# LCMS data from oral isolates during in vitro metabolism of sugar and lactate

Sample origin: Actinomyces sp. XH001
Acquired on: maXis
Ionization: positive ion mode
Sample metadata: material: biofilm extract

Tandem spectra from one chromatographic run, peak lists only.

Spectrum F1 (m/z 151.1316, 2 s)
masses <- c(151.1308, 136.1041, 135.1049, 134.0967, 133.9907, 133.9262, 132.0063, 121.0784, 120.0775, 108.0741)
heights <- c(33, 22, 100, 48, 11, 10, 12, 10, 10, 11)

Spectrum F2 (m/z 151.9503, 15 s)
masses <- c(150.1272, 136.1075, 135.1043, 134.0970, 120.0781, 109.9601, 108.9323, 107.9588, 106.0642, 105.9629)
heights <- c(100, 17, 77, 32, 13, 5, 4, 7, 5, 5)

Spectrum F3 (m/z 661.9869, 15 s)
masses <- c(661.9802, 659.9835, 624.6962, 590.8265, 568.3804, 562.7105, 437.9915, 272.9191)
heights <- c(15, 100, 5, 5, 5, 5, 5, 5)

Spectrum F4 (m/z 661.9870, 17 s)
masses <- c(659.9852, 586.9485, 560.4327, 549.9009, 500.8672, 406.8249, 356.9726, 341.8660, 262.9287, 252.9599)
heights <- c(100, 6, 7, 7, 7, 7, 8, 7, 7, 6)

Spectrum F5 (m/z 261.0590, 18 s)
masses <- c(261.0581, 238.9577, 230.0408, 222.9514, 205.0397, 176.9599, 172.9654, 169.0409, 141.0702, 139.0526)
heights <- c(100, 34, 16, 18, 23, 17, 15, 14, 15, 14)

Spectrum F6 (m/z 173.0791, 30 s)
masses <- c(173.0786, 154.9281, 150.0119, 140.9434, 139.9740, 136.9298, 132.0806, 128.9870, 127.0451, 112.9537)
heights <- c(100, 10, 20, 10, 10, 11, 10, 12, 18, 10)

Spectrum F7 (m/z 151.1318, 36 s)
masses <- c(151.1301, 149.1129, 148.0867, 136.1063, 135.1039, 134.0961, 120.0815, 115.0519, 110.0107)
heights <- c(24, 5, 5, 16, 100, 30, 5, 5, 4)

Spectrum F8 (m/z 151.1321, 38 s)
masses <- c(151.1291, 136.1068, 135.1033, 134.0954, 132.0014, 122.0942, 120.0849, 113.9615, 107.0851, 107.0715)
heights <- c(40, 15, 100, 46, 11, 6, 11, 6, 6, 6)

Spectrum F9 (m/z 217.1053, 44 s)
masses <- c(217.1034, 210.8897, 207.2439, 202.9885, 186.1340, 177.1175, 174.9865, 154.9479, 136.9321, 124.9897)
heights <- c(100, 10, 9, 11, 11, 9, 9, 9, 11, 10)

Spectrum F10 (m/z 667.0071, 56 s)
masses <- c(623.0324, 622.0296, 600.3890, 432.3986, 393.9739, 370.0077, 353.9478, 340.0758, 322.2159, 311.9440)
heights <- c(26, 100, 12, 14, 18, 11, 11, 10, 10, 11)

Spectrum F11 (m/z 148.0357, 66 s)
masses <- c(139.0597, 138.0921, 135.1034, 134.0959, 132.0053, 125.0343, 124.0394, 124.0128, 120.0799, 103.0584)
heights <- c(18, 16, 100, 69, 15, 18, 13, 21, 15, 15)

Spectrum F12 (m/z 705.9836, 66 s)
masses <- c(705.9870, 645.0165, 644.0093, 604.0375, 602.0287, 561.9785, 457.9856, 352.0227, 338.2617, 223.8963)
heights <- c(42, 21, 100, 11, 23, 10, 11, 10, 10, 10)

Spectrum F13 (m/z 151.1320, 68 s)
masses <- c(151.1298, 136.1069, 135.1041, 134.0955, 132.0047, 120.0800, 109.0235, 93.0696, 92.8988, 91.0513)
heights <- c(22, 10, 100, 24, 14, 11, 8, 8, 7, 6)

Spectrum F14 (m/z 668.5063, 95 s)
masses <- c(641.4850, 625.1431, 623.0408, 622.0259, 581.1472, 531.4001, 460.8861, 429.7994, 288.9350, 219.1362)
heights <- c(9, 13, 20, 100, 9, 11, 12, 10, 11, 12)

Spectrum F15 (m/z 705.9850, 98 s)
masses <- c(705.9788, 644.0046, 602.0183, 582.0085, 568.5314, 479.9422, 416.9052, 387.8082, 344.9597, 206.9718)
heights <- c(40, 100, 22, 16, 14, 15, 14, 12, 14, 14)

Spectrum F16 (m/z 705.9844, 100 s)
masses <- c(705.9808, 685.9821, 645.0181, 644.0126, 643.8967, 637.9766, 602.0231, 529.9652, 313.2059, 123.9396)
heights <- c(40, 19, 32, 100, 15, 14, 41, 13, 19, 13)

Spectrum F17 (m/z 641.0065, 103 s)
masses <- c(641.0008, 603.0106, 602.0191, 596.9075, 562.0021, 492.9743, 482.4263, 455.9860, 453.9102, 158.9546)
heights <- c(100, 26, 21, 18, 36, 16, 18, 16, 17, 18)

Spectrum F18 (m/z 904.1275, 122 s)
masses <- c(694.4639, 645.0082, 644.0098, 285.1049, 284.1092, 283.1051, 281.1104)
heights <- c(5, 17, 100, 4, 6, 20, 10)

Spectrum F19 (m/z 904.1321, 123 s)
masses <- c(667.9483, 646.0123, 645.0120, 644.1644, 644.0123, 643.8311, 348.9076, 283.1013, 281.1096, 196.1178)
heights <- c(7, 6, 13, 7, 100, 6, 7, 22, 16, 7)

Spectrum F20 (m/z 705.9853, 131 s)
masses <- c(705.9861, 645.0076, 644.0092, 627.8582, 602.0222, 601.9694, 582.0189, 473.8925, 379.9670, 351.9514)
heights <- c(35, 15, 100, 13, 33, 12, 14, 12, 15, 14)

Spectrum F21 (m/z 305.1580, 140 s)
masses <- c(287.0909, 285.2191, 249.1597, 241.9095, 229.0927, 227.0039, 222.1338, 219.0067, 212.9293, 194.9740)
heights <- c(54, 100, 54, 50, 53, 65, 51, 58, 56, 60)

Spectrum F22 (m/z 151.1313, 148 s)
masses <- c(151.1296, 149.1129, 136.1064, 135.1038, 134.0960, 132.0018, 128.0138, 120.0793, 117.0522, 116.9295)
heights <- c(25, 4, 16, 100, 21, 5, 5, 10, 4, 4)

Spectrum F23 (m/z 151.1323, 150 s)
masses <- c(136.1080, 135.1037, 134.0946, 132.0027, 127.9913, 120.0806, 110.0609, 107.0872, 94.0862, 89.9495)
heights <- c(11, 100, 29, 18, 14, 30, 12, 11, 13, 12)

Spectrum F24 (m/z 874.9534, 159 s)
masses <- c(786.8629, 760.2507, 708.8554, 690.8604, 645.0104, 644.0085, 540.3978, 253.1443, 253.1115, 251.0819)
heights <- c(10, 11, 11, 11, 41, 100, 13, 11, 12, 37)

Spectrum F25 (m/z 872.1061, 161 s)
masses <- c(756.3321, 678.0933, 645.0066, 644.0071, 642.1252, 622.0617, 563.9189, 480.4742, 253.9321, 251.0845)
heights <- c(9, 10, 19, 100, 9, 9, 8, 8, 9, 11)

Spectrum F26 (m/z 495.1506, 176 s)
masses <- c(495.1468, 408.9626, 376.2042, 375.1982, 348.0010, 327.1485, 309.1266, 307.1284, 239.0874, 142.9422)
heights <- c(100, 6, 13, 36, 5, 5, 5, 5, 5, 5)

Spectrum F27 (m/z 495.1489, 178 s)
masses <- c(495.1467, 415.1921, 396.1811, 376.2054, 375.1944, 372.4474, 319.1865, 289.9100, 288.1574, 176.8897)
heights <- c(100, 21, 16, 21, 43, 13, 13, 13, 14, 12)

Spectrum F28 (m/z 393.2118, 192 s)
masses <- c(393.2083, 358.0099, 355.9538, 349.1976, 348.9993, 339.0050, 311.9542, 308.9377, 267.9377, 264.8519)
heights <- c(100, 4, 3, 3, 13, 3, 3, 3, 3, 3)

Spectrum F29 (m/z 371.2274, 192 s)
masses <- c(371.2288, 338.9999, 326.0282, 271.9288, 249.9363, 227.9705, 175.9329, 167.0646, 152.0140, 133.0864)
heights <- c(56, 100, 55, 77, 51, 58, 51, 51, 56, 51)

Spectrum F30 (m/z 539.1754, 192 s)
masses <- c(539.1735, 468.5571, 426.4846, 420.2243, 419.2226, 371.1557, 327.2331, 286.9932, 277.1036, 152.0582)
heights <- c(100, 6, 5, 5, 25, 6, 5, 6, 5, 5)

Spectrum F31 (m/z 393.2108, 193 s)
masses <- c(393.2073, 362.0248, 360.0127, 349.9977, 349.0033, 334.9609, 313.9497, 239.0733, 236.9272, 207.9608)
heights <- c(100, 7, 6, 7, 18, 7, 7, 7, 6, 7)

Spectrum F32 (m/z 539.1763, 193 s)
masses <- c(539.1719, 477.1909, 459.2156, 432.1216, 421.2402, 420.2281, 419.2229, 317.8370, 283.1124, 243.1276)
heights <- c(100, 8, 8, 8, 11, 13, 38, 8, 8, 8)

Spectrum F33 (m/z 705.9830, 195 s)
masses <- c(705.9776, 685.9677, 663.8862, 645.9489, 645.0153, 644.0140, 603.0389, 602.0249, 582.0179, 455.9903)
heights <- c(50, 12, 12, 12, 16, 100, 20, 22, 10, 10)

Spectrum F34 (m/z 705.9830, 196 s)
masses <- c(705.9802, 646.0132, 645.0219, 644.0063, 622.0357, 602.0101, 513.3432, 451.3867, 397.9342, 288.0191)
heights <- c(18, 26, 14, 100, 15, 19, 15, 16, 15, 14)

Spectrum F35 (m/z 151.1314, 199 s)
masses <- c(151.1314, 136.1105, 135.1309, 135.1037, 134.9598, 134.0961, 132.0035, 122.0921, 120.0792, 119.9051)
heights <- c(41, 26, 6, 100, 5, 25, 6, 6, 19, 5)

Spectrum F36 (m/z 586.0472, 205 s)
masses <- c(584.2031, 583.1992, 558.0087, 548.8926, 464.2558, 463.2442, 400.9730, 399.1419, 349.9790, 309.1279)
heights <- c(70, 100, 9, 8, 13, 12, 8, 8, 8, 8)

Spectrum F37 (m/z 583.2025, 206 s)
masses <- c(583.1968, 503.2610, 463.2483, 248.9901, 239.0916, 221.0791, 194.0081, 192.9838, 164.9644, 142.9350)
heights <- c(100, 4, 14, 4, 4, 6, 4, 5, 4, 5)

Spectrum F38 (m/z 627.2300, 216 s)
masses <- c(627.2245, 625.0287, 624.0316, 542.0014, 508.2828, 507.2763, 446.0958, 415.9793, 287.9594, 260.9957)
heights <- c(100, 11, 14, 9, 4, 12, 4, 5, 4, 4)

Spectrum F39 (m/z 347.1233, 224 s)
masses <- c(347.1200, 345.1067, 322.9201, 311.0963, 305.9194, 305.2549, 301.2072, 296.1570, 234.0624, 196.0593)
heights <- c(100, 13, 14, 12, 11, 15, 14, 13, 13, 12)

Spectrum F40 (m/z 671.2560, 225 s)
masses <- c(671.2531, 669.3068, 625.0299, 623.0101, 622.0297, 611.9426, 551.3096, 400.9848, 353.9627, 299.9753)
heights <- c(100, 7, 7, 11, 11, 7, 8, 8, 7, 10)

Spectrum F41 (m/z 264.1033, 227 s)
masses <- c(264.1020, 245.1290, 222.0359, 185.0658, 159.0152, 151.1172, 138.0546, 127.0204, 120.0500, 115.0327)
heights <- c(100, 10, 7, 8, 8, 7, 7, 8, 7, 8)

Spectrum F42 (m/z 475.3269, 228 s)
masses <- c(475.3240, 453.0432, 452.5511, 439.0932, 347.0884, 319.0977, 301.0828, 285.0611, 245.1331, 219.0921)
heights <- c(100, 18, 41, 19, 15, 16, 30, 14, 13, 16)

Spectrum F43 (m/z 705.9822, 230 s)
masses <- c(705.9763, 665.9700, 645.0190, 644.0109, 622.0672, 603.0053, 600.9064, 582.0644, 487.8797, 483.9621)
heights <- c(25, 10, 19, 100, 12, 10, 10, 11, 12, 12)

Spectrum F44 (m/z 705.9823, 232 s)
masses <- c(705.9785, 644.0124, 622.0573, 613.3399, 588.9797, 555.9467, 527.7230, 442.9545, 241.9220, 197.0108)
heights <- c(29, 100, 14, 20, 14, 14, 13, 15, 16, 15)

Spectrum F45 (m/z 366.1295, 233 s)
masses <- c(366.1274, 325.8936, 318.1665, 316.1575, 314.1895, 277.0971, 234.0686, 200.9832, 189.0397, 129.0517)
heights <- c(100, 11, 10, 10, 10, 13, 9, 10, 13, 10)

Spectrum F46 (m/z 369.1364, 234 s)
masses <- c(369.1324, 358.0142, 348.9947, 339.0051, 335.0264, 318.1643, 313.9403, 237.1143, 229.9227, 112.9441)
heights <- c(100, 24, 26, 23, 25, 24, 24, 27, 34, 28)

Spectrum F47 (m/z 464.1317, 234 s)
masses <- c(464.1286, 462.1205, 442.8442, 441.7978, 400.1007, 358.9867, 315.1038, 293.1382, 255.1292, 190.9710)
heights <- c(100, 15, 12, 13, 12, 12, 12, 13, 12, 17)

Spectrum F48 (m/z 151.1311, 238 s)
masses <- c(151.1298, 136.1042, 135.1041, 134.0957, 133.0041, 130.9715, 117.0665, 113.9595, 98.9959, 95.0714)
heights <- c(41, 17, 100, 45, 11, 11, 12, 13, 11, 10)

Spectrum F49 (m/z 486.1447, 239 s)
masses <- c(486.1397, 466.9604, 435.6681, 435.1736, 421.9308, 385.2066, 381.0541, 376.2134, 270.0366, 233.9316)
heights <- c(100, 11, 19, 14, 9, 10, 9, 11, 9, 10)

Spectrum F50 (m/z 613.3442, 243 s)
masses <- c(613.3402, 610.3982, 603.3677, 595.8823, 575.9586, 570.9117, 492.0073, 365.9166, 365.1366, 327.1829)
heights <- c(100, 3, 3, 3, 4, 3, 3, 3, 3, 3)

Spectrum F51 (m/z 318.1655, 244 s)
masses <- c(318.1626, 291.9775, 263.1221, 254.9608, 230.0727, 220.1303, 215.0721, 190.0727, 179.0536, 140.9151)
heights <- c(100, 11, 12, 11, 12, 11, 11, 11, 13, 12)

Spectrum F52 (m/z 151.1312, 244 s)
masses <- c(151.1307, 148.1086, 135.1042, 134.0954, 130.9988, 122.1009, 122.0525, 120.0783, 106.0805, 105.0662)
heights <- c(34, 6, 100, 25, 6, 6, 5, 5, 6, 5)

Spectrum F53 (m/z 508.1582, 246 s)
masses <- c(508.1566, 505.1456, 458.6801, 457.7000, 457.1857, 448.6848, 448.1832, 378.8351, 245.9222, 189.0397)
heights <- c(100, 16, 14, 35, 34, 14, 14, 13, 14, 13)

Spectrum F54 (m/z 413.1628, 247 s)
masses <- c(413.1585, 411.1507, 410.6793, 410.1529, 370.6824, 362.6911, 362.1891, 337.4022, 265.0692, 259.9873)
heights <- c(100, 5, 7, 5, 5, 7, 10, 5, 5, 6)

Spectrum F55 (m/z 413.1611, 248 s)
masses <- c(413.1585, 410.6558, 363.6891, 362.1915, 360.2436, 359.2282, 343.9664, 342.2338, 337.1098, 200.0983)
heights <- c(100, 13, 16, 14, 13, 13, 14, 14, 15, 12)

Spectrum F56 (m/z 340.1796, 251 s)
masses <- c(340.1772, 338.1007, 337.9726, 337.6679, 327.1360, 314.9837, 227.0610, 145.0246, 105.0305, 87.9580)
heights <- c(100, 7, 5, 7, 6, 6, 5, 6, 5, 5)

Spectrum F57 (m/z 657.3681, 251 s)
masses <- c(657.3645, 640.9965, 636.3794, 498.0868, 484.1766, 481.5396, 438.9037, 395.8567, 331.9772, 268.0551)
heights <- c(100, 4, 3, 5, 3, 3, 3, 3, 3, 3)

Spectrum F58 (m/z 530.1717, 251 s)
masses <- c(530.1658, 528.1640, 527.6694, 527.1901, 527.1624, 479.6947, 479.1986, 449.0769, 419.7303, 163.0225)
heights <- c(100, 21, 29, 11, 17, 11, 36, 11, 14, 11)

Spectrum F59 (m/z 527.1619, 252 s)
masses <- c(527.1558, 480.6927, 479.6873, 479.4325, 479.2011, 476.1816, 425.9424, 421.1790, 372.0253, 284.0944)
heights <- c(52, 33, 45, 32, 100, 43, 31, 31, 32, 34)

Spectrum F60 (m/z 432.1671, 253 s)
masses <- c(432.1653, 392.1899, 384.7072, 384.2015, 382.2048, 381.7001, 348.0643, 313.2166, 233.0638, 189.0408)
heights <- c(75, 24, 41, 100, 45, 23, 23, 32, 35, 31)
